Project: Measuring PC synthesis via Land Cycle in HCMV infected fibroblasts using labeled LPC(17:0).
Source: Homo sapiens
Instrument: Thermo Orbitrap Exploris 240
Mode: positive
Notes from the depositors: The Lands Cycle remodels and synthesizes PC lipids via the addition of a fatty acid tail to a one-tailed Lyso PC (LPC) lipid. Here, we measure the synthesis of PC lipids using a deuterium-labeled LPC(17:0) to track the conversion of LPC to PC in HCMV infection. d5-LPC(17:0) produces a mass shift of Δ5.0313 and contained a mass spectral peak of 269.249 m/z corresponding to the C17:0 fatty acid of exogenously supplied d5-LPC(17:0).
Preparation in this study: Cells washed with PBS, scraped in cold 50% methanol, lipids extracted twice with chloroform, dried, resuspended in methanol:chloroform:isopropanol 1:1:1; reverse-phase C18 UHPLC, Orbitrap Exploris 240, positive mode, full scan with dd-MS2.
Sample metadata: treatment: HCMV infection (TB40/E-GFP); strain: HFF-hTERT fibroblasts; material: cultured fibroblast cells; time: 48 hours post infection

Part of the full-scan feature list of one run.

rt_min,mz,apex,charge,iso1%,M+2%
27.20,484.3501,3.6e4,-,-,-
27.21,411.3074,2.5e4,-,-,-
27.22,437.3238,5.5e4,-,-,-
27.22,447.3468,4.5e4,-,-,-
27.22,701.2538,3.0e4,-,-,-
27.22,505.3287,2.6e4,-,-,-
27.22,359.0285,2.5e4,-,-,-
27.23,409.1621,5.6e4,-,-,-
27.23,517.4466,3.5e4,-,-,-
27.23,429.1454,3.0e4,-,-,-
27.24,385.2351,3.2e4,-,-,-
27.24,402.3383,2.8e4,-,-,-
27.25,363.2530,5.5e4,1,33,-
27.25,763.2182,3.2e4,-,-,-
27.26,499.1567,2.7e4,-,-,-
27.26,276.1957,2.5e4,-,-,-
27.27,214.2165,3.0e4,-,-,-
27.27,363.1820,2.9e4,-,-,-
27.27,400.3788,2.8e4,-,-,-
27.27,218.0426,2.8e4,-,-,-
27.28,385.4153,5.4e4,-,-,-
27.28,382.1708,4.9e4,-,-,-
27.28,282.2217,3.5e4,-,-,-
27.28,407.2937,3.1e4,-,-,-
27.28,671.6014,2.8e4,-,-,-
27.28,297.0824,2.4e4,-,-,-
27.30,342.3368,2.8e4,-,-,-
27.30,313.2050,2.4e4,-,-,-
27.31,908.2584,3.3e4,-,-,-
27.32,615.5385,5.1e4,-,-,-
27.32,431.2427,3.0e4,-,-,-
27.32,490.3160,2.7e4,-,-,-
27.32,527.3195,2.7e4,-,-,-
27.34,643.5702,4.4e4,-,-,-
27.34,548.3577,3.0e4,-,-,-
27.34,355.2520,3.0e4,-,-,-
27.34,420.2188,2.9e4,-,-,-
27.34,718.5314,2.5e4,-,-,-
27.35,777.2325,5.3e4,1,74,-
27.35,397.2917,4.9e4,-,-,-
27.35,288.2897,2.4e4,-,-,-
27.36,431.1693,3.7e4,-,-,-
27.36,249.1849,3.1e4,-,-,-
27.37,776.2321,6.0e4,-,-,-
27.37,336.3262,4.5e4,-,-,-
27.37,402.2082,3.4e4,-,-,-
27.38,683.3193,2.9e4,-,-,-
27.38,426.3424,2.9e4,-,-,-
27.39,220.9346,3.0e4,-,-,-
27.40,440.3021,3.5e4,-,-,-
27.41,313.2736,2.8e4,-,-,-
27.42,479.3338,3.2e4,-,-,-
27.42,488.3369,3.1e4,-,-,-
27.42,295.1903,2.8e4,-,-,-
27.42,491.3923,2.8e4,-,-,-
27.42,311.2945,2.7e4,-,-,-
27.44,226.9515,3.0e4,-,-,-
27.44,763.2183,2.9e4,-,-,-
27.44,774.2736,2.5e4,-,-,-
27.45,488.3006,3.9e4,-,-,-
27.45,372.2567,3.3e4,-,-,-
27.45,455.3140,2.4e4,-,-,-
27.46,563.4285,5.3e4,-,-,-
27.46,430.2435,4.3e4,-,-,-
27.46,497.3816,3.8e4,-,-,-
27.46,772.2738,3.6e4,-,-,-
27.46,602.4472,3.3e4,-,-,-
27.46,281.0512,3.2e4,-,-,-
27.46,519.1385,2.6e4,-,-,-
27.46,591.4595,2.6e4,-,-,-
27.47,805.5496,4.9e4,-,-,-
27.47,436.3252,4.3e4,-,-,-
27.47,481.2537,3.6e4,-,-,-
27.47,550.2172,3.5e4,-,-,-
27.47,209.2011,3.3e4,-,-,-
27.47,276.1958,3.1e4,-,-,-
27.48,474.3787,4.7e4,-,-,-
27.48,517.2196,3.3e4,-,-,-
27.48,249.1851,2.4e4,-,-,-
27.49,489.4152,3.9e4,-,-,-
27.49,907.2600,3.3e4,-,-,-
27.49,544.4937,2.5e4,-,-,-
27.51,422.3265,4.3e4,-,-,-
27.51,467.1651,3.2e4,-,-,-
27.51,543.2240,2.8e4,-,-,-
27.51,458.4203,2.7e4,-,-,-
27.52,490.2281,6.3e4,-,-,-
27.52,798.5877,5.1e4,1,52,-
27.52,610.4097,3.4e4,-,-,-
27.52,420.2188,3.0e4,-,-,-
27.53,425.3628,5.3e4,-,-,-
27.54,313.3295,3.4e4,-,-,-
27.54,282.2792,3.0e4,-,-,-
27.54,430.3893,2.7e4,-,-,-
27.55,436.3424,5.3e4,-,-,-
27.55,465.3550,5.1e4,-,-,-
27.55,460.3057,4.9e4,-,-,-
27.55,835.2398,4.8e4,-,-,-
27.55,559.4762,4.6e4,-,-,-
27.55,473.4395,3.9e4,-,-,-
27.55,377.1960,3.4e4,-,-,-
27.55,750.6010,3.4e4,-,-,-
27.55,219.0390,3.3e4,-,-,-
27.55,573.4404,3.2e4,-,-,-
27.55,415.2116,2.8e4,-,-,-
27.55,233.0547,2.8e4,-,-,-
27.56,363.1568,6.0e4,-,-,-
27.56,425.1741,5.7e4,-,-,-
27.56,212.2009,3.4e4,-,-,-
27.56,517.2192,2.8e4,-,-,-
27.56,276.1958,2.8e4,-,-,-
27.56,447.1557,2.7e4,-,-,-
27.56,462.2656,2.5e4,-,-,-
27.57,386.2724,3.9e4,-,-,-
27.57,259.1903,3.3e4,-,-,-
27.57,258.2701,3.0e4,-,-,-
27.57,383.2834,2.9e4,-,-,-
27.57,359.0284,2.6e4,-,-,-
27.57,570.4574,2.5e4,-,-,-
27.58,934.6404,3.4e4,-,-,-
27.58,521.3668,3.4e4,-,-,-
27.58,512.2644,3.2e4,-,-,-
27.58,602.4471,2.8e4,-,-,-
27.58,329.2427,2.6e4,-,-,-
27.58,725.3662,2.5e4,-,-,-
27.59,405.2999,5.3e4,-,-,-
27.59,397.4152,2.5e4,-,-,-
27.59,225.0429,2.4e4,-,-,-
27.59,410.1656,2.4e4,-,-,-
27.60,850.2504,5.1e4,-,-,-
27.60,851.2523,4.5e4,1,58,-
27.60,467.2210,3.4e4,-,-,-
27.60,429.1454,3.2e4,-,-,-
27.60,488.3007,2.6e4,-,-,-
27.61,569.3665,3.7e4,-,-,-
27.61,527.1881,3.4e4,-,-,-
27.61,322.3186,3.2e4,-,-,-
27.61,506.3392,3.0e4,-,-,-
27.61,531.4621,2.7e4,-,-,-
27.61,286.3012,2.6e4,-,-,-
27.61,526.4311,2.6e4,-,-,-
27.62,303.3046,5.3e4,-,-,-
27.62,459.2009,4.6e4,-,-,-
27.62,323.2258,3.3e4,-,-,-
27.63,425.4465,3.2e4,-,-,-
27.64,590.4333,5.0e4,1,47,-
27.64,391.2133,2.9e4,-,-,-
27.68,535.3968,4.8e4,-,-,-
27.69,591.4594,3.1e4,-,-,-
27.70,531.4449,4.5e4,-,-,-
27.71,279.0933,2.4e4,-,-,-
27.78,508.3691,5.3e4,1,22,-
27.79,338.2843,2.9e4,-,-,-
27.80,572.4887,3.7e4,1,46,-
28.15,918.8317,2.4e4,1,29,-
28.21,918.3298,3.1e4,-,-,-
29.69,338.3418,3.5e4,-,-,-
